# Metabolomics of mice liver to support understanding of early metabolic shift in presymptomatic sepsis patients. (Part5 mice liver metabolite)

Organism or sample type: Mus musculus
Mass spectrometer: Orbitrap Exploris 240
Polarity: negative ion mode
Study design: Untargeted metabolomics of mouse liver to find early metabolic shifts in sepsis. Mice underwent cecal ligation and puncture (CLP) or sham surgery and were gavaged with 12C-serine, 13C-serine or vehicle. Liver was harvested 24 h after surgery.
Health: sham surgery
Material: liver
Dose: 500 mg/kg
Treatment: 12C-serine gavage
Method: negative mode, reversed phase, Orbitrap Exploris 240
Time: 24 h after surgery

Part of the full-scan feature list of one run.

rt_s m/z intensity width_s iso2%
516 228.846 1.6e5 47 -
516 252.916 1.6e5 59 -
516 214.867 1.4e5 52 -
516 114.918 9.5e4 56 -
516 165.844 5.8e4 43 -
516 237.873 5.3e4 53 -
516 88.933 5.0e4 46 -
516 171.947 4.0e4 30 -
516 515.823 3.9e4 26 -
516 158.939 3.6e4 58 -
517 91.912 1.4e5 56 -
517 163.847 1.2e5 55 -
517 209.834 1.0e5 44 -
517 134.895 9.2e4 3 -
517 191.860 7.2e4 40 -
517 212.911 7.0e4 5 -
517 200.859 5.1e4 12 -
517 83.931 3.9e4 22 -
517 496.790 3.9e4 66 -
517 174.926 3.7e4 13 -
517 285.853 3.6e4 4 -
517 426.103 3.1e4 7 -
517 216.864 7.8e4 42 -
517 170.910 6.1e4 31 -
517 283.856 5.3e4 30 -
517 498.785 4.5e4 38 -
517 233.155 4.2e4 4 -
517 263.866 3.9e4 15 -
517 557.813 3.5e4 11 -
517 519.778 3.3e4 20 -
517 520.911 3.0e4 6 -
518 240.872 1.2e5 55 -
518 223.901 1.2e5 19 -
518 219.951 9.0e4 4 -
518 601.762 6.2e4 74 -
518 289.895 4.5e4 64 -
518 131.944 4.0e4 5 -
518 221.843 3.9e4 18 -
518 451.808 3.2e4 14 -
519 243.890 1.8e5 66 -
519 229.874 1.1e5 66 -
519 180.906 8.6e4 52 -
519 226.900 7.2e4 55 -
519 136.902 6.7e4 40 -
519 106.944 4.7e4 43 -
519 222.901 4.7e4 45 -
519 87.925 4.1e4 21 -
519 147.942 3.2e4 54 -
519 343.893 3.0e4 7 -
519 238.937 1.2e5 44 -
519 440.886 6.9e4 72 -
519 93.909 5.0e4 40 -
519 141.913 4.7e4 66 -
520 230.843 9.8e4 56 -
520 480.811 4.7e4 27 -
520 576.863 4.0e4 11 -
520 672.780 4.0e4 22 -
520 355.849 3.3e4 10 -
520 518.830 3.1e4 4 -
520 686.752 8.9e4 80 -
520 738.767 4.6e4 61 -
520 236.879 3.4e4 6 -
520 191.946 3.3e4 10 -
520 405.849 3.0e4 7 -
520 678.797 3.0e4 9 -
521 458.161 1.1e5 3 -
521 207.931 5.3e4 32 -
521 199.900 4.9e4 55 -
521 175.910 4.5e4 64 -
521 172.909 4.2e4 55 -
521 604.792 4.0e4 11 -
521 130.984 3.4e4 5 -
521 132.923 3.4e4 10 -
521 417.849 3.0e4 14 -
522 521.774 1.1e5 75 -
522 448.132 9.0e4 3 -
522 656.715 7.3e4 23 -
522 589.762 6.8e4 63 -
522 548.798 5.5e4 34 -
522 511.828 5.5e4 58 -
522 523.775 4.7e4 39 -
522 624.754 4.5e4 40 -
522 541.824 4.2e4 18 -
522 227.901 4.0e4 40 -
522 673.742 4.0e4 8 -
522 406.862 3.5e4 36 -
522 860.677 3.3e4 7 -
522 149.004 3.1e4 5 -
522 162.934 3.1e4 13 -
522 534.805 1.5e5 62 -
522 375.843 6.1e4 45 -
522 398.887 3.3e4 7 -
522 119.033 3.1e4 10 -
522 206.966 3.0e4 7 -
523 556.817 4.4e4 68 -
523 517.779 3.8e4 15 -
523 505.801 3.7e4 13 -
523 582.881 3.1e4 35 -
523 174.865 3.1e4 6 -
523 218.952 3.1e4 16 -
